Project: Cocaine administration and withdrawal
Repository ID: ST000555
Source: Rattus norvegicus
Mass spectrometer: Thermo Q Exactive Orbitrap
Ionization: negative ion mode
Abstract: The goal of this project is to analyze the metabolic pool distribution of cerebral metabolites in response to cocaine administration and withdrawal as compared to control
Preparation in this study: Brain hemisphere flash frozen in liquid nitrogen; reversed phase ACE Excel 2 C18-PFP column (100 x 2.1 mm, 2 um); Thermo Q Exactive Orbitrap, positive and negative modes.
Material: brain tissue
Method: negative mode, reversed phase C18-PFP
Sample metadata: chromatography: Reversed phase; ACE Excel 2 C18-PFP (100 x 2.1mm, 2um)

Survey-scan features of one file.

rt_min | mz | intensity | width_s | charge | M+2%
3.68 | 915.8 | 2.2e4 | 3 | 1 | -
3.68 | 680.1 | 1.8e4 | 3 | - | -
3.68 | 903.4 | 1.4e4 | 2 | - | -
3.68 | 899.3 | 1.3e4 | 3 | - | -
3.68 | 926.8 | 6.5e3 | 5 | - | -
3.68 | 898.4 | 6.0e3 | 6 | - | -
3.68 | 956.4 | 5.6e3 | 3 | 1 | -
3.69 | 856.8 | 3.4e4 | 3 | 1 | -
3.69 | 143.1 | 1.6e4 | 14 | 1 | -
3.69 | 405.2 | 6.1e3 | 4 | - | -
3.69 | 945.2 | 6.1e3 | 4 | 1 | -
3.69 | 955.9 | 5.9e3 | 4 | - | -
3.69 | 966.6 | 5.6e3 | 4 | - | -
3.69 | 669.2 | 5.5e3 | 3 | 1 | -
3.70 | 933.8 | 2.5e4 | 3 | - | -
3.70 | 934.4 | 1.9e4 | 3 | 1 | -
3.70 | 944.6 | 1.2e4 | 2 | - | -
3.70 | 197.2 | 8.9e3 | 3 | - | -
3.70 | 802.2 | 5.7e3 | 2 | - | -
3.70 | 360.0 | 5.5e3 | 2 | - | -
3.70 | 830.9 | 1.6e4 | 2 | 1 | -
3.70 | 885.4 | 6.1e3 | 4 | 1 | -
3.70 | 111.2 | 5.6e3 | 3 | - | -
3.71 | 961.6 | 8.9e3 | 3 | 1 | -
3.71 | 430.3 | 8.8e3 | 6 | 1 | -
3.71 | 486.4 | 7.4e3 | 3 | - | -
3.72 | 853.0 | 2.4e4 | 2 | 1 | -
3.72 | 374.3 | 5.4e3 | 2 | - | -
3.73 | 705.0 | 1.7e4 | 3 | - | -
3.73 | 682.3 | 1.3e4 | 3 | - | -
3.74 | 806.0 | 1.3e4 | 4 | 1 | -
3.74 | 283.2 | 1.2e4 | 2 | - | -
3.74 | 362.0 | 6.5e3 | 2 | - | -
3.75 | 241.1 | 1.7e4 | 2 | 1 | -
3.75 | 905.2 | 7.5e3 | 4 | 1 | -
3.76 | 997.8 | 1.4e4 | 4 | 1 | -
3.77 | 751.5 | 9.6e3 | 2 | - | -
3.77 | 601.0 | 7.7e3 | 2 | - | -
3.78 | 802.8 | 2.5e4 | 3 | - | -
3.78 | 820.5 | 1.7e4 | 2 | 1 | 17
3.78 | 641.8 | 1.3e4 | 3 | - | -
3.78 | 250.6 | 6.0e3 | 5 | - | -
3.79 | 802.2 | 2.4e4 | 3 | - | -
3.79 | 872.2 | 7.8e3 | 2 | - | -
3.79 | 198.2 | 6.4e3 | 3 | - | -
3.79 | 973.7 | 1.1e4 | 4 | 1 | -
3.79 | 830.3 | 9.0e3 | 4 | - | -
3.79 | 430.4 | 7.0e3 | 3 | - | -
3.79 | 664.4 | 6.6e3 | 2 | 1 | -
3.80 | 984.9 | 5.7e3 | 4 | - | -
3.81 | 780.0 | 1.7e4 | 2 | - | -
3.81 | 820.1 | 1.0e4 | 2 | - | -
3.81 | 796.2 | 6.1e3 | 3 | - | -
3.81 | 439.3 | 5.7e3 | 4 | 1 | -
3.81 | 619.6 | 5.6e3 | 2 | - | -
3.82 | 614.9 | 3.4e4 | 2 | - | -
3.84 | 657.6 | 1.1e4 | 2 | - | -
3.84 | 887.7 | 2.7e4 | 3 | - | -
3.84 | 888.2 | 1.9e4 | 3 | 1 | -
3.84 | 281.2 | 1.2e4 | 3 | - | -
3.84 | 532.3 | 8.8e3 | 2 | 1 | -
3.84 | 494.2 | 8.1e3 | 3 | 1 | -
3.85 | 987.8 | 1.2e4 | 3 | 1 | -
3.85 | 601.4 | 1.1e4 | 2 | 1 | -
3.86 | 364.2 | 3.0e4 | 2 | 1 | 8
3.86 | 708.3 | 2.3e4 | 2 | - | -
3.86 | 698.2 | 1.5e4 | 2 | 1 | -
3.86 | 249.1 | 9.0e3 | 3 | - | -
3.86 | 363.2 | 8.9e3 | 2 | - | -
3.87 | 749.0 | 2.7e4 | 3 | - | -
3.87 | 998.6 | 1.4e4 | 3 | 1 | -
3.87 | 944.5 | 1.1e4 | 3 | 1 | -
3.87 | 999.1 | 1.1e4 | 5 | - | -
3.87 | 927.0 | 8.9e3 | 2 | 1 | -
3.87 | 808.4 | 7.9e3 | 3 | 1 | -
3.87 | 566.5 | 7.0e3 | 3 | - | -
3.88 | 744.7 | 1.3e4 | 2 | - | -
3.88 | 346.1 | 1.3e4 | 2 | 1 | -
3.88 | 762.8 | 1.1e4 | 3 | - | -
3.88 | 599.1 | 9.3e3 | 3 | - | -
3.88 | 749.6 | 9.1e3 | 2 | 1 | -
3.88 | 799.5 | 7.4e3 | 3 | 1 | -
3.88 | 570.3 | 7.0e3 | 3 | - | -
3.88 | 477.4 | 3.2e4 | 2 | 1 | -
3.88 | 762.3 | 1.2e4 | 4 | - | -
3.88 | 609.8 | 1.1e4 | 2 | - | -
3.88 | 499.3 | 9.6e3 | 2 | 1 | -
3.88 | 639.5 | 6.6e3 | 2 | - | -
3.88 | 993.1 | 5.6e3 | 4 | - | -
3.89 | 813.2 | 2.0e4 | 2 | 1 | -
3.89 | 650.5 | 1.7e4 | 2 | - | -
3.89 | 430.3 | 1.0e4 | 3 | - | -
3.90 | 795.4 | 2.8e4 | 2 | - | -
3.90 | 636.3 | 1.2e4 | 3 | - | -
3.90 | 250.5 | 7.8e3 | 5 | - | -
3.90 | 707.9 | 5.9e3 | 3 | 1 | -
3.91 | 250.8 | 1.9e4 | 4 | - | -
3.92 | 885.1 | 2.5e4 | 3 | 1 | -
3.92 | 150.0 | 5.4e3 | 3 | - | -
3.93 | 269.1 | 2.9e4 | 2 | 1 | -
